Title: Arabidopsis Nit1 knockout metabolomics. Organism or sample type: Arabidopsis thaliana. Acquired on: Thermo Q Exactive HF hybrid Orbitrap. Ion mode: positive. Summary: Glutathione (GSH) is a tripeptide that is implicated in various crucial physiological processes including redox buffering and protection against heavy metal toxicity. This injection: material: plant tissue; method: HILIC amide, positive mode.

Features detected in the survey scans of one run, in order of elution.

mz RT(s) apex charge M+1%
340.0792 358 2.0e6 - -
325.1398 358 5.8e5 - -
196.0641 358 5.4e5 - -
344.1027 358 1.7e6 1 12
437.0786 358 8.1e5 - -
421.1048 358 6.5e5 - -
383.1276 358 4.4e6 1 19
147.0442 358 3.2e6 1 9
381.1120 358 2.5e6 1 22
312.1081 358 1.8e6 - -
119.0493 358 1.7e6 - -
91.0543 358 1.5e6 - -
558.1911 358 1.4e6 - -
380.1039 358 1.1e6 - -
350.0873 358 1.1e6 - -
165.0582 358 1.1e6 - -
219.0590 358 1.1e6 - -
147.0475 358 1.0e6 - -
245.1864 358 6.3e5 - -
171.0919 358 6.0e5 - -
132.0809 358 5.9e5 - -
221.0846 358 5.5e5 - -
147.0679 358 5.2e5 - -
500.1554 359 2.8e6 1 26
496.1061 359 2.3e6 1 25
479.0794 359 2.1e6 1 16
366.1012 359 1.5e6 - -
365.0931 359 1.2e6 - -
99.7785 359 8.7e5 - -
396.1381 359 7.6e5 - -
99.7805 359 5.3e5 - -
377.1460 359 2.6e6 1 26
236.1396 359 1.5e6 1 18
448.2027 359 1.4e6 - -
528.1804 359 1.4e6 1 31
299.0699 359 8.5e5 - -
418.1918 360 1.3e6 1 32
214.0803 360 7.4e5 - -
77.0389 360 6.8e5 - -
216.0949 360 5.3e5 - -
449.0688 361 2.4e6 1 18
483.1220 361 2.3e6 1 19
174.0374 361 9.4e5 - -
117.0574 361 8.1e5 - -
92.2759 361 6.8e5 - -
190.0562 361 6.8e5 - -
237.1124 361 4.0e6 - -
209.0546 361 3.9e6 1 13
498.1698 361 2.2e6 1 32
351.1014 361 2.1e6 1 19
485.1659 361 1.6e6 1 19
189.0482 361 1.6e6 - -
350.0939 361 1.6e6 - -
321.1449 361 1.0e6 1 22
388.1813 361 9.1e5 - -
155.0605 361 6.5e5 - -
162.0374 361 6.2e5 - -
336.0904 361 5.2e5 - -
304.0425 361 5.1e5 - -
90.0915 362 2.4e6 - -
310.0779 362 1.8e6 - -
353.1170 362 9.5e5 1 20
148.0250 362 9.8e5 - -
442.2550 363 1.2e6 1 22
97.0841 363 5.1e5 - -
279.1342 363 3.9e6 1 18
141.0869 363 1.8e6 1 7
407.0677 363 1.6e6 1 32
139.0838 363 9.4e5 - -
391.0937 363 9.0e5 1 26
207.0771 363 8.3e5 - -
385.1244 363 7.8e5 - -
432.0963 363 6.9e5 - -
367.1690 363 7.7e5 1 13
163.1330 364 2.3e6 - -
502.1922 364 1.2e6 1 26
214.0777 364 9.6e5 - -
340.1604 364 7.6e5 - -
217.0888 364 5.2e5 - -
207.0537 364 5.1e5 - -
156.1133 364 4.7e6 - -
88.0758 364 3.4e6 - -
471.2705 364 2.3e6 1 28
523.1216 364 2.1e6 1 29
507.1477 364 2.0e6 1 22
265.1774 364 7.3e5 - -
213.1347 364 6.0e5 - -
703.1488 365 3.2e6 1 35
719.1227 365 2.3e6 - -
148.0605 365 1.9e6 - -
381.0398 365 1.4e6 - -
147.0765 365 9.7e5 - -
516.1804 365 2.0e6 1 30
141.0005 365 1.9e6 1 7
160.1333 365 9.0e5 - -
214.1019 365 5.6e5 - -
102.1279 366 1.8e6 - -
334.1499 366 8.8e5 1 15
380.0463 366 3.6e6 - -
355.0793 366 1.3e6 1 13
339.1054 366 9.4e5 - -
720.1260 366 8.3e5 - -
378.1298 366 5.2e5 - -
118.0652 367 1.9e6 - -
356.1343 367 1.3e6 - -
277.1185 367 5.4e5 - -
170.0926 367 1.8e6 1 8
487.1926 368 6.0e5 - -
163.1330 368 2.1e6 - -
400.1355 368 1.0e6 1 20
118.0976 368 7.0e5 - -
76.0758 369 4.7e6 - -
61.0593 369 1.0e6 - -
61.0529 369 1.0e6 - -
84.0445 369 7.5e5 - -
247.1768 369 5.9e5 - -
542.2392 369 5.4e5 1 34
388.1210 370 1.9e6 1 13
328.1367 370 1.3e6 1 10
561.2195 370 9.2e5 1 31
502.1712 370 6.2e5 1 27
137.0459 371 1.4e6 1 7
540.1272 371 8.3e5 1 31
269.0883 371 7.7e5 1 9
329.0726 371 6.4e5 - -
307.0443 371 6.1e5 - -
472.1608 371 5.6e5 1 26
214.1020 371 7.3e5 - -
77.0390 371 6.1e5 1 5
136.0759 371 8.6e5 - -
355.0961 371 8.2e5 1 15
245.1321 372 6.9e5 1 15
355.0793 372 5.5e5 1 21
339.1061 372 5.1e5 - -
395.0743 373 2.9e6 1 18
374.1450 373 2.8e6 1 18
60.0559 373 1.8e6 - -
388.1606 373 1.7e6 1 17
372.1293 373 1.5e6 1 18
379.1002 373 7.5e5 1 18
409.0205 373 6.7e5 - -
255.1124 374 2.4e6 1 8
118.0652 374 1.8e6 - -
405.1526 374 7.4e5 - -
219.1705 374 5.5e5 1 7
240.1015 374 4.7e6 1 7
159.1242 374 3.5e6 1 6
227.1062 374 3.1e6 1 8
218.0459 374 1.7e6 - -
254.1172 374 1.6e6 1 7
418.2287 374 1.5e6 1 15
558.1258 374 5.8e5 - -
270.1550 375 4.5e6 1 9
256.1393 375 3.0e6 1 9
241.1219 375 1.5e6 1 7
284.1707 375 1.1e6 1 10
352.1607 375 6.1e5 1 14
145.0496 375 5.2e5 - -
277.0688 375 3.9e6 1 9
239.1128 375 1.6e6 1 11
261.0948 376 4.4e6 1 8
145.0796 376 4.0e6 1 5
373.0899 376 5.2e5 - -
102.1279 376 1.6e6 - -
306.1452 376 8.0e5 - -
339.0715 376 7.8e5 - -
179.0705 376 5.7e5 - -
575.1170 377 1.3e6 1 26
554.1876 377 6.9e5 1 28
487.1240 377 6.6e5 1 26
559.1433 377 1.3e6 1 26
310.1652 377 9.0e5 2 28
150.0551 377 7.4e5 - -
405.1162 378 1.1e6 1 17
84.0445 378 9.3e5 - -
511.1585 378 5.3e5 1 26
389.1422 378 5.2e5 - -
428.1776 378 1.0e6 - -
473.2022 378 5.1e5 1 35
266.1247 378 5.1e5 - -
150.0551 379 4.1e6 1 8
364.0832 379 6.6e5 - -
151.0788 379 1.4e6 1 8
164.1283 379 1.2e6 1 7
326.1272 379 1.1e6 1 13
371.1850 379 7.8e5 - -
348.1092 379 6.9e5 - -
313.1319 380 1.4e6 1 11
351.0879 380 1.1e6 1 14
335.1139 380 9.1e5 1 14
357.1695 380 7.6e5 1 16
292.1295 380 7.2e5 1 17
465.2212 380 6.1e5 1 17
358.1897 380 6.1e5 1 21
249.1270 380 2.1e6 1 11
118.0653 380 1.8e6 - -
517.2036 380 8.7e5 1 26
538.1327 380 7.0e5 1 23
192.1054 380 5.3e5 - -
492.1482 381 3.0e6 1 23
